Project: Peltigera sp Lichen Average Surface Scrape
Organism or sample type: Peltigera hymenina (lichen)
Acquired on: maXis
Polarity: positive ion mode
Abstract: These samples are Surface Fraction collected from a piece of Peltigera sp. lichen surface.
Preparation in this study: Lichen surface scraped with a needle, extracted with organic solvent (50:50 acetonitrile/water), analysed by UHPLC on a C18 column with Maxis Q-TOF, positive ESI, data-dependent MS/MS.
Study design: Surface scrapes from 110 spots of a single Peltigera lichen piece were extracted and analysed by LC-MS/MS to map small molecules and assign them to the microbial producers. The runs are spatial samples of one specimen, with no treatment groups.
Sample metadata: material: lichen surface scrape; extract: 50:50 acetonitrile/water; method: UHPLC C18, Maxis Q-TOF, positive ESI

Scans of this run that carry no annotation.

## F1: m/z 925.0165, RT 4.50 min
#,peak_mz,Abund
1,789.9911,11
2,922.0093,100
3,923.0168,25

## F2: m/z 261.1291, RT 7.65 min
#,peak_mz,Abund
1,107.0522,8
2,121.0551,7
3,130.1249,9
4,147.1128,8
5,177.9795,9
6,231.7947,6
7,233.0357,6
8,242.1498,7
9,248.1422,7
10,261.1302,100

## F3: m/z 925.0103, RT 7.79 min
#,peak_mz,Abund
1,922.0104,100
2,923.0155,31

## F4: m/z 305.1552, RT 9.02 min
#,peak_mz,Abund
1,184.0877,10
2,185.0313,8
3,193.8654,8
4,221.8675,7
5,231.0711,7
6,234.9172,9
7,237.7597,7
8,245.8981,8
9,263.9060,13
10,305.1546,100

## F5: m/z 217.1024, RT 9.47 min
#,peak_mz,Abund
1,107.0028,8
2,109.1027,7
3,113.9174,10
4,128.9493,13
5,171.9432,9
6,181.8639,10
7,196.1305,6
8,213.0483,7
9,215.0971,9
10,217.1045,100

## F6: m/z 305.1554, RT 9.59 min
#,peak_mz,Abund
1,130.0456,5
2,205.0461,6
3,218.0892,5
4,223.0670,5
5,232.0557,5
6,255.0466,5
7,263.9050,7
8,281.9168,13
9,286.9214,5
10,305.1573,100

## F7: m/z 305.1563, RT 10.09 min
#,peak_mz,Abund
1,135.0844,8
2,156.8875,8
3,167.0640,8
4,204.9234,8
5,206.9999,12
6,211.1063,8
7,239.1334,8
8,286.1866,8
9,286.2202,9
10,305.1562,100

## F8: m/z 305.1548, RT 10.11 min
#,peak_mz,Abund
1,72.9743,8
2,164.9714,8
3,180.0379,7
4,180.8890,9
5,209.0149,8
6,263.9059,11
7,265.0661,9
8,302.7354,8
9,303.1283,12
10,305.1554,100

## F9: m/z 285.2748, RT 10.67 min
#,peak_mz,Abund
1,106.0864,58
2,133.0929,57
3,146.1197,48
4,183.8687,65
5,191.1811,48
6,206.9165,52
7,215.0717,62
8,221.1354,50
9,283.1783,100
10,285.2764,52

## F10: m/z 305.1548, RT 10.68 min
#,peak_mz,Abund
1,227.8802,6
2,238.8840,6
3,248.1672,9
4,262.8589,6
5,263.0899,7
6,265.1438,6
7,276.0654,6
8,280.8613,6
9,286.0348,15
10,305.1590,100

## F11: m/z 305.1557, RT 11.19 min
#,peak_mz,Abund
1,45.8996,8
2,191.1728,6
3,242.9961,6
4,245.0480,6
5,245.0730,5
6,263.0028,5
7,263.8997,7
8,269.1418,6
9,298.8694,5
10,305.1561,100

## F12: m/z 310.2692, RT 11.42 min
#,peak_mz,Abund
1,83.0961,6
2,102.0020,6
3,151.1498,7
4,172.9807,7
5,177.0937,6
6,184.8796,8
7,231.9128,6
8,271.1700,6
9,293.2122,9
10,310.2697,100

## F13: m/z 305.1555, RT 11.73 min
#,peak_mz,Abund
1,86.8627,3
2,152.0690,3
3,159.0465,3
4,203.8849,4
5,235.0822,3
6,255.8673,3
7,256.2650,6
8,257.0275,4
9,276.1320,3
10,305.1562,100

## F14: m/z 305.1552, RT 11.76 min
#,peak_mz,Abund
1,126.0794,3
2,147.1541,3
3,223.9358,3
4,227.8845,3
5,255.8769,3
6,265.0989,3
7,276.1320,3
8,276.8951,3
9,303.1966,4
10,305.1566,100

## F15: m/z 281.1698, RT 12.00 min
#,peak_mz,Abund
1,134.9778,5
2,136.1181,4
3,150.9711,4
4,157.8886,4
5,171.0625,13
6,207.9514,4
7,233.0656,4
8,252.9208,5
9,256.1629,4
10,281.1719,100

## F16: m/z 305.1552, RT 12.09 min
#,peak_mz,Abund
1,94.0408,7
2,122.0358,11
3,150.0525,6
4,151.0591,10
5,152.0706,8
6,153.0768,6
7,245.9011,9
8,282.0900,6
9,303.1336,63
10,305.1564,100

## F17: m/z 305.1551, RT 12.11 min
#,peak_mz,Abund
1,103.8576,5
2,108.9384,4
3,109.0630,5
4,150.0553,7
5,162.9528,4
6,207.8223,4
7,246.7206,4
8,300.1504,5
9,303.1335,60
10,305.1559,100

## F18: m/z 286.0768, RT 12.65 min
#,peak_mz,Abund
1,109.1007,28
2,147.8865,25
3,153.0228,40
4,195.9161,28
5,242.0611,30
6,245.8514,30
7,267.2257,29
8,270.0538,67
9,271.0515,45
10,286.0777,100

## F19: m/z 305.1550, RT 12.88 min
#,peak_mz,Abund
1,191.9522,2
2,201.1682,2
3,222.1043,3
4,245.0765,5
5,246.0864,3
6,262.8530,2
7,267.8859,2
8,288.1795,2
9,303.0999,2
10,305.1562,100

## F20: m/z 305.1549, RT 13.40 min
#,peak_mz,Abund
1,109.0985,3
2,179.8884,3
3,185.8173,3
4,201.8466,3
5,217.7452,3
6,230.7838,3
7,249.0067,3
8,249.1845,10
9,303.1393,4
10,305.1564,100

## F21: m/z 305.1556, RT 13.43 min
#,peak_mz,Abund
1,140.8916,3
2,189.0243,3
3,201.9060,3
4,212.0328,3
5,232.8201,3
6,241.2186,3
7,249.1828,14
8,274.1873,4
9,303.1294,6
10,305.1579,100

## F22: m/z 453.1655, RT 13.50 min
#,peak_mz,Abund
1,95.0842,10
2,147.1130,10
3,151.1451,14
4,239.1621,15
5,240.9066,13
6,295.2131,10
7,297.1861,10
8,311.2563,44
9,312.2639,40
10,453.1713,100

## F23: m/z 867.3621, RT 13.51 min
#,peak_mz,Abund
1,311.2618,6
2,437.1951,7
3,452.2775,8
4,453.1669,100
5,454.1694,52
6,455.1667,13

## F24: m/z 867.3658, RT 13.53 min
#,peak_mz,Abund
1,311.2580,9
2,452.2772,6
3,453.1657,100
4,454.1697,35
5,455.1640,22

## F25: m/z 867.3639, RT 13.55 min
#,peak_mz,Abund
1,312.2729,4
2,437.1945,5
3,453.1674,100
4,454.1710,27
5,455.1660,21
6,456.1809,8

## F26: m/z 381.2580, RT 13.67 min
#,peak_mz,Abund
1,143.1043,7
2,151.9757,7
3,186.0262,7
4,186.0724,7
5,191.1592,8
6,246.2148,8
7,292.0854,7
8,320.1128,8
9,361.2908,7
10,381.2595,100

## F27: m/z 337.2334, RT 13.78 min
#,peak_mz,Abund
1,63.0079,5
2,154.0684,6
3,239.1597,13
4,240.1667,5
5,250.1183,5
6,258.0174,5
7,334.9703,5
8,335.1357,27
9,335.2196,45
10,337.2348,100

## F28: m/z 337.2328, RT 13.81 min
#,peak_mz,Abund
1,122.0579,5
2,238.7427,5
3,239.1628,5
4,281.7494,4
5,317.9265,4
6,321.0785,4
7,321.8243,4
8,335.1387,9
9,335.2156,27
10,337.2344,100

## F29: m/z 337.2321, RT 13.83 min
#,peak_mz,Abund
1,137.0531,3
2,153.0990,3
3,232.8869,3
4,239.1629,6
5,240.0936,3
6,262.0580,3
7,277.2066,4
8,335.1320,4
9,335.2183,17
10,337.2354,100

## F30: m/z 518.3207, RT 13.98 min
#,peak_mz,Abund
1,90.9951,11
2,184.0720,100
3,186.0830,9
4,441.9289,9
5,485.8904,9
6,501.9597,10
7,515.2679,31
8,516.2625,10
9,516.3901,20
10,518.3248,14

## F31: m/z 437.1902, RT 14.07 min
#,peak_mz,Abund
1,159.1165,5
2,239.1732,5
3,245.2296,6
4,288.1223,5
5,299.2685,5
6,303.0782,5
7,373.1861,5
8,418.2199,5
9,421.3673,11
10,437.1935,100

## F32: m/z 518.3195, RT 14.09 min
#,peak_mz,Abund
1,125.0042,10
2,184.0726,100
3,185.0727,12
4,190.1613,8
5,292.8951,9
6,361.8618,8
7,410.3115,9
8,469.4270,9
9,500.3247,8
10,518.3229,48

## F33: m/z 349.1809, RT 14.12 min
#,peak_mz,Abund
1,47.9155,10
2,140.0493,11
3,165.0506,9
4,173.8719,9
5,183.1679,8
6,267.2318,10
7,279.0730,8
8,289.1706,9
9,304.1499,9
10,349.1838,100

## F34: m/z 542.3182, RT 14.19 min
#,peak_mz,Abund
1,146.9798,16
2,227.1220,8
3,337.2744,13
4,483.2436,45
5,498.4979,8
6,499.0000,8
7,499.5025,9
8,519.0033,8
9,540.3090,9
10,542.3230,100

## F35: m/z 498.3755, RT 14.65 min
#,peak_mz,Abund
1,184.0746,25
2,185.0771,15
3,236.1487,76
4,237.1475,19
5,238.1572,11
6,364.6728,14
7,393.2339,11
8,421.3465,11
9,496.3535,24
10,498.3782,100

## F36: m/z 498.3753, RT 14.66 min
#,peak_mz,Abund
1,131.0687,8
2,144.1012,7
3,184.0738,21
4,226.9507,6
5,236.1506,51
6,237.1490,13
7,480.3668,7
8,495.2646,7
9,496.3557,20
10,498.3774,100

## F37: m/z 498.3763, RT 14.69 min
#,peak_mz,Abund
1,144.0964,5
2,184.0724,11
3,236.1492,50
4,237.1507,8
5,313.2771,3
6,478.3314,3
7,480.3714,7
8,496.3566,10
9,496.8175,3
10,498.3766,100

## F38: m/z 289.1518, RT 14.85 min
#,peak_mz,Abund
1,45.9440,6
2,150.0701,5
3,156.0235,6
4,156.0907,6
5,177.0257,9
6,196.1721,6
7,233.0884,32
8,240.1099,5
9,269.9586,6
10,289.1523,100

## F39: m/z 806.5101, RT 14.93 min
#,peak_mz,Abund
1,317.1603,7
2,392.0865,6
3,460.0865,7
4,509.3981,6
5,556.8394,8
6,622.4997,7
7,754.2314,7
8,779.5096,6
9,804.5604,9
10,806.5128,100

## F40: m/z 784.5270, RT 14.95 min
#,peak_mz,Abund
1,184.0728,20
2,185.1294,13
3,227.1716,26
4,233.1634,16
5,261.1604,16
6,298.2126,18
7,442.3050,13
8,445.2789,16
9,513.3430,14
10,784.5293,100

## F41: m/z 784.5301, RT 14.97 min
#,peak_mz,Abund
1,184.0739,31
2,227.1768,45
3,261.1564,19
4,298.2128,20
5,332.1901,15
6,374.2395,18
7,417.2855,16
8,445.2732,15
9,558.3508,16
10,784.5335,100

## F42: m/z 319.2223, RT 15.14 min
#,peak_mz,Abund
1,90.9972,4
2,125.9118,5
3,153.0253,4
4,184.8934,6
5,188.2126,4
6,236.1025,4
7,273.3346,4
8,301.2124,24
9,317.1820,3
10,319.2240,100

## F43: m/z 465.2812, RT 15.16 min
#,peak_mz,Abund
1,114.8734,10
2,137.1278,9
3,291.1374,9
4,297.0490,11
5,299.0659,12
6,358.1580,9
7,409.3810,9
8,449.2950,9
9,463.2856,16
10,465.2836,100

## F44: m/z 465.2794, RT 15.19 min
#,peak_mz,Abund
1,166.0853,6
2,376.3188,6
3,397.7345,6
4,408.2382,8
5,432.0193,6
6,443.2232,6
7,444.1665,7
8,453.7731,6
9,463.3042,8
10,465.2828,100

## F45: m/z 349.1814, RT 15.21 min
#,peak_mz,Abund
1,105.0700,7
2,149.0308,7
3,151.0396,8
4,195.0085,6
5,250.9621,6
6,323.3645,8
7,336.6803,6
8,347.1502,6
9,347.1910,6
10,349.1797,100

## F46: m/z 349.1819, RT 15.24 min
#,peak_mz,Abund
1,138.0451,6
2,151.0446,7
3,160.9874,6
4,206.9827,6
5,226.9747,6
6,305.3591,6
7,307.9522,6
8,347.1655,7
9,347.1952,7
10,349.1818,100

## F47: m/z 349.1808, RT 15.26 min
#,peak_mz,Abund
1,139.0619,9
2,142.0728,6
3,151.0349,9
4,156.0262,9
5,201.1233,7
6,227.7881,9
7,240.9126,7
8,269.9033,7
9,294.0854,7
10,349.1833,100

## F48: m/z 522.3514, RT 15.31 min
#,peak_mz,Abund
1,123.9386,7
2,184.0148,8
3,184.0722,36
4,383.2851,8
5,479.3282,7
6,498.4750,8
7,504.3514,11
8,520.2626,7
9,520.3231,9
10,522.3550,100

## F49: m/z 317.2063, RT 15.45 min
#,peak_mz,Abund
1,171.0037,3
2,172.9807,2
3,194.1646,2
4,227.9081,2
5,267.7558,2
6,273.2551,2
7,276.1977,2
8,315.1585,16
9,315.2235,3
10,317.2087,100

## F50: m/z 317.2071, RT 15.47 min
#,peak_mz,Abund
1,83.0562,3
2,171.0033,5
3,215.1858,2
4,256.1121,3
5,275.0413,2
6,279.1960,3
7,306.1943,2
8,309.1793,3
9,315.1569,22
10,317.2080,100

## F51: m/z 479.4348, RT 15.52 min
#,peak_mz,Abund
1,125.1053,19
2,135.0103,10
3,159.1191,8
4,227.1398,11
5,321.3239,27
6,421.3573,15
7,422.3539,12
8,461.4279,44
9,462.4290,36
10,479.4332,100

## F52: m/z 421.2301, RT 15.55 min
#,peak_mz,Abund
1,146.9827,15
2,149.0139,8
3,222.0304,11
4,285.1404,9
5,305.7000,8
6,393.6526,9
7,407.3539,8
8,419.1878,13
9,419.3514,8
10,421.2323,100

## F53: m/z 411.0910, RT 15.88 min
#,peak_mz,Abund
1,137.1345,6
2,148.0557,5
3,162.9427,6
4,165.1630,6
5,217.2167,6
6,241.1843,6
7,325.2854,6
8,392.3345,6
9,409.2625,7
10,411.0920,100

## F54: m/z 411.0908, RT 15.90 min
#,peak_mz,Abund
1,149.1288,7
2,163.1434,8
3,187.1461,7
4,219.2100,8
5,259.2654,7
6,263.1447,7
7,273.2155,8
8,326.1407,7
9,401.6974,7
10,411.0918,100

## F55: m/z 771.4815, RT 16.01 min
#,peak_mz,Abund
1,199.0972,7
2,252.8830,8
3,253.8746,8
4,300.3368,7
5,301.1460,19
6,495.3550,11
7,762.8591,7
8,767.5128,9
9,769.4395,9
10,771.4849,100

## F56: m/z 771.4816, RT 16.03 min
#,peak_mz,Abund
1,139.0618,6
2,184.0727,7
3,187.0835,6
4,301.1369,8
5,302.1573,5
6,331.1778,5
7,352.2383,6
8,498.8968,5
9,559.2841,4
10,771.4836,100

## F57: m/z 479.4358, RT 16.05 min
#,peak_mz,Abund
1,322.3307,9
2,327.1989,11
3,418.2602,9
4,421.3611,30
5,422.3621,12
6,441.2834,8
7,461.4288,47
8,462.4266,25
9,463.4275,16
10,479.4392,100

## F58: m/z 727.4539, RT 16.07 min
#,peak_mz,Abund
1,173.0332,7
2,258.1324,6
3,439.9485,6
4,447.3307,6
5,467.1664,6
6,561.1925,6
7,587.8244,6
8,632.5111,7
9,641.3666,6
10,727.4585,100

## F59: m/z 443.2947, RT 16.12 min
#,peak_mz,Abund
1,173.0803,14
2,239.2874,8
3,243.1265,7
4,293.2225,8
5,295.2505,7
6,385.3218,9
7,402.1726,7
8,423.2856,12
9,441.3032,11
10,443.2990,100

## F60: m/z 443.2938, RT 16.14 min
#,peak_mz,Abund
1,111.1202,7
2,137.1254,8
3,181.1265,7
4,343.2201,7
5,354.8770,8
6,355.2220,7
7,397.3116,11
8,401.0479,7
9,441.2943,13
10,443.2955,100

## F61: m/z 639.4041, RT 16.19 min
#,peak_mz,Abund
1,145.1040,2
2,216.1095,2
3,347.1803,2
4,373.3555,2
5,496.3840,2
6,553.2957,4
7,600.2666,2
8,606.8921,3
9,615.6263,2
10,639.4082,100

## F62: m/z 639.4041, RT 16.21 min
#,peak_mz,Abund
1,187.0919,1
2,236.0717,1
3,274.7544,1
4,299.2206,1
5,329.2504,1
6,393.4475,1
7,527.1417,1
8,553.3002,1
9,593.4401,1
10,639.4076,100

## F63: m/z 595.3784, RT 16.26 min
#,peak_mz,Abund
1,127.0351,1
2,244.1369,1
3,259.1173,1
4,331.1711,1
5,416.1494,1
6,469.2464,1
7,478.3040,1
8,509.2693,1
9,535.0435,1
10,595.3812,100

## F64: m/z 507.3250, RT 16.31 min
#,peak_mz,Abund
1,212.8130,6
2,217.1084,6
3,243.1283,10
4,319.1911,6
5,375.2603,6
6,421.2080,8
7,464.2027,6
8,465.3051,7
9,469.3260,6
10,507.3286,100

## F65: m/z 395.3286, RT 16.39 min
#,peak_mz,Abund
1,171.1194,9
2,211.1525,13
3,235.1477,12
4,311.2219,9
5,367.2162,10
6,375.3023,15
7,376.3017,11
8,393.2101,100
9,393.3159,24
10,395.3284,10

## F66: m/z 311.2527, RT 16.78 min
#,peak_mz,Abund
1,168.0014,9
2,169.1125,10
3,175.1416,9
4,238.7915,10
5,252.1142,10
6,272.1078,10
7,290.1627,10
8,309.1219,12
9,309.2026,36
10,311.2543,100

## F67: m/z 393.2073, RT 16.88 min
#,peak_mz,Abund
1,174.0898,7
2,187.8194,10
3,232.1281,8
4,261.1309,8
5,276.8432,7
6,299.9301,8
7,356.9908,8
8,374.1790,10
9,390.3150,8
10,393.2097,100

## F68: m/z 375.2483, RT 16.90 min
#,peak_mz,Abund
1,86.8997,4
2,130.9982,4
3,159.1292,4
4,270.8818,4
5,291.1065,4
6,305.1613,4
7,309.1995,10
8,318.2353,4
9,352.7168,5
10,375.2502,100

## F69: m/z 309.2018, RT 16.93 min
#,peak_mz,Abund
1,107.0604,3
2,111.1138,3
3,140.8891,3
4,149.0042,3
5,151.1082,3
6,165.0538,6
7,190.9995,3
8,221.1468,5
9,307.1605,7
10,309.2034,100

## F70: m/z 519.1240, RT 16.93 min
#,peak_mz,Abund
1,173.0212,33
2,187.0359,100
3,188.0385,28
4,189.0475,11
5,205.0408,7
6,206.0453,9
7,307.2645,7
8,337.0673,17
9,338.0726,12
10,517.3726,13

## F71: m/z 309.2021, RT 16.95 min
#,peak_mz,Abund
1,121.0988,4
2,220.8634,3
3,221.1497,5
4,239.1610,3
5,248.1547,3
6,268.3000,3
7,269.0569,4
8,281.0948,3
9,307.1607,6
10,309.2031,100

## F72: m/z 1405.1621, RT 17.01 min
#,peak_mz,Abund
1,337.0628,5
2,483.3806,100
3,484.3842,36
4,485.3836,11
5,501.3916,24
6,502.3980,9
7,943.7762,34
8,944.7764,31
9,945.7776,10
10,946.7857,5

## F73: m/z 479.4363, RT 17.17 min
#,peak_mz,Abund
1,165.0839,13
2,319.1982,14
3,321.3260,14
4,421.3595,19
5,422.3655,17
6,461.4267,35
7,462.4248,25
8,477.3191,45
9,477.4230,19
10,479.4389,100

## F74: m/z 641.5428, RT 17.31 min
#,peak_mz,Abund
1,115.0880,17
2,175.8247,13
3,366.3167,17
4,383.3278,16
5,489.2969,11
6,535.4125,13
7,570.3478,13
8,624.5522,14
9,638.2953,11
10,641.5471,100

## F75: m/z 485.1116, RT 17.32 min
#,peak_mz,Abund
1,224.0755,10
2,339.3409,10
3,368.1971,10
4,404.2466,10
5,418.4185,13
6,444.0405,10
7,482.3096,14
8,483.3054,11
9,483.3802,16
10,485.1090,100

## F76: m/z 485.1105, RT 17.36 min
#,peak_mz,Abund
1,257.7840,2
2,314.7371,2
3,417.7472,2
4,449.3175,2
5,482.2769,4
6,482.3609,2
7,482.7856,2
8,483.2404,3
9,483.3130,3
10,485.1109,100

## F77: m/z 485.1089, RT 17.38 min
#,peak_mz,Abund
1,129.9854,3
2,279.2395,2
3,379.3521,2
4,442.2959,3
5,460.6676,2
6,482.2961,6
7,482.7919,3
8,483.2450,2
9,483.3011,4
10,485.1125,100

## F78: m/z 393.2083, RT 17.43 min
#,peak_mz,Abund
1,142.0965,7
2,149.0237,6
3,157.0122,10
4,171.1194,6
5,295.1581,8
6,323.1899,6
7,351.0628,9
8,355.2385,8
9,374.2560,9
10,393.2096,100

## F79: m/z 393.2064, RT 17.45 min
#,peak_mz,Abund
1,73.9553,8
2,149.0190,6
3,219.2134,6
4,220.0603,6
5,299.1932,12
6,322.1281,7
7,342.0635,6
8,379.8253,8
9,391.2742,6
10,393.2096,100

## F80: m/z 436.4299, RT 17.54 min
#,peak_mz,Abund
1,127.1431,36
2,339.2532,37
3,357.3515,100
4,358.3670,37
5,371.1555,38
6,383.3048,41
7,413.4174,35
8,420.3264,37
9,421.3716,41
10,433.3071,35

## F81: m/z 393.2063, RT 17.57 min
#,peak_mz,Abund
1,121.0245,11
2,149.0237,22
3,150.0386,10
4,153.1015,11
5,157.0931,10
6,239.1396,10
7,249.1643,21
8,375.2998,18
9,376.3076,20
10,393.2079,100

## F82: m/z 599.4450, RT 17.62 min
#,peak_mz,Abund
1,191.0326,3
2,226.9479,4
3,227.2268,4
4,379.2242,4
5,411.3125,3
6,510.3023,4
7,528.2573,4
8,581.1891,3
9,596.9266,3
10,599.4485,100

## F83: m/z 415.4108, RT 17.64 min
#,peak_mz,Abund
1,78.9349,5
2,201.0441,5
3,230.9771,5
4,245.1134,5
5,286.0618,5
6,300.0471,5
7,339.2344,6
8,349.1848,11
9,376.2916,5
10,413.2664,100

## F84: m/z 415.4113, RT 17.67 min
#,peak_mz,Abund
1,149.0260,9
2,186.8767,8
3,197.2273,9
4,286.1729,8
5,309.9952,8
6,321.1140,8
7,349.1839,27
8,380.3913,11
9,396.3780,9
10,413.2663,100

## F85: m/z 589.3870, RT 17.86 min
#,peak_mz,Abund
1,158.9634,9
2,247.1681,9
3,311.2625,8
4,454.1717,8
5,455.1690,9
6,525.3196,8
7,543.3848,16
8,568.7139,9
9,570.4714,9
10,589.3924,100

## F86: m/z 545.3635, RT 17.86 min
#,peak_mz,Abund
1,181.1532,8
2,205.1342,8
3,209.1070,9
4,210.1790,9
5,315.1537,9
6,367.0943,8
7,512.3091,8
8,543.1229,19
9,543.3926,8
10,545.3672,100

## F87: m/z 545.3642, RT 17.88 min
#,peak_mz,Abund
1,161.0556,10
2,217.0996,12
3,245.0481,10
4,279.1563,10
5,481.2733,10
6,500.5033,9
7,542.1269,12
8,542.2920,16
9,543.3882,20
10,545.3616,100

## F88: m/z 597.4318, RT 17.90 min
#,peak_mz,Abund
1,135.1142,9
2,151.1130,9
3,173.0775,13
4,226.9505,14
5,233.1722,10
6,247.1991,9
7,320.2723,10
8,528.8238,10
9,561.3520,11
10,597.4305,100

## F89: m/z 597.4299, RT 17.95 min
#,peak_mz,Abund
1,189.1308,2
2,226.9476,2
3,239.1240,2
4,362.9189,2
5,430.9275,3
6,435.3781,4
7,483.8615,2
8,526.3462,2
9,526.8612,2
10,597.4319,100

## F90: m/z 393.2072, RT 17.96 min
#,peak_mz,Abund
1,159.1014,7
2,222.1400,7
3,253.1837,6
4,270.1450,8
5,367.8876,7
6,377.2379,6
7,391.1292,6
8,391.2454,6
9,391.3322,8
10,393.2083,100

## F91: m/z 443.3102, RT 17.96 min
#,peak_mz,Abund
1,157.0993,8
2,165.0889,9
3,213.1643,8
4,316.2286,9
5,331.2828,8
6,338.3771,8
7,341.1359,10
8,423.3548,12
9,441.2954,14
10,443.3141,100

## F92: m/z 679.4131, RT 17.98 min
#,peak_mz,Abund
1,158.9660,6
2,292.2690,6
3,533.0573,6
4,535.4595,7
5,560.3769,6
6,590.3409,7
7,597.2764,7
8,677.1347,7
9,677.4478,25
10,679.4155,100

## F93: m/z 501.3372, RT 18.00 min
#,peak_mz,Abund
1,137.0625,9
2,158.9581,9
3,226.9486,32
4,236.1391,12
5,318.6581,9
6,467.3042,9
7,498.8085,9
8,499.3500,15
9,499.3838,9
10,501.3388,100

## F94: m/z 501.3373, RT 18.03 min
#,peak_mz,Abund
1,135.1190,10
2,151.1155,11
3,206.0588,12
4,220.9404,12
5,226.9479,30
6,298.1678,11
7,436.3778,11
8,467.2865,11
9,499.3564,16
10,501.3432,100

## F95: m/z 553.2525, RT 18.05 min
#,peak_mz,Abund
1,155.9515,10
2,225.0567,9
3,241.0330,9
4,242.1652,8
5,299.1920,24
6,345.8983,9
7,419.1924,13
8,495.3580,11
9,528.9982,9
10,553.2585,100

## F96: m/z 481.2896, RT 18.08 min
#,peak_mz,Abund
1,107.0852,7
2,321.3203,8
3,322.3260,7
4,355.2258,20
5,415.3102,7
6,421.3622,20
7,461.4247,21
8,462.4252,17
9,479.4378,30
10,481.2919,100

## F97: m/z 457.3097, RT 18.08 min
#,peak_mz,Abund
1,145.1041,12
2,169.0922,13
3,221.1418,11
4,315.2325,58
5,316.2365,21
6,333.2375,17
7,361.1244,12
8,417.2919,17
9,455.3120,31
10,457.3150,100

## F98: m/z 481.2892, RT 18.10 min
#,peak_mz,Abund
1,321.3235,5
2,355.2213,21
3,356.2275,10
4,421.3576,4
5,461.4254,20
6,462.4348,6
7,466.1086,4
8,479.2764,4
9,479.4401,40
10,481.2921,100

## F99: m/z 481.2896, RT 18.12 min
#,peak_mz,Abund
1,125.1074,5
2,126.1082,7
3,225.1418,12
4,321.3206,11
5,355.2208,29
6,356.2303,6
7,362.7446,6
8,461.4259,18
9,479.4389,26
10,481.2902,100

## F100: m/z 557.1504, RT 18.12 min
#,peak_mz,Abund
1,251.1263,9
2,283.2679,8
3,469.7031,8
4,493.3465,8
5,498.7011,9
6,524.8359,8
7,536.7717,10
8,554.3628,9
9,555.3878,10
10,557.1492,100
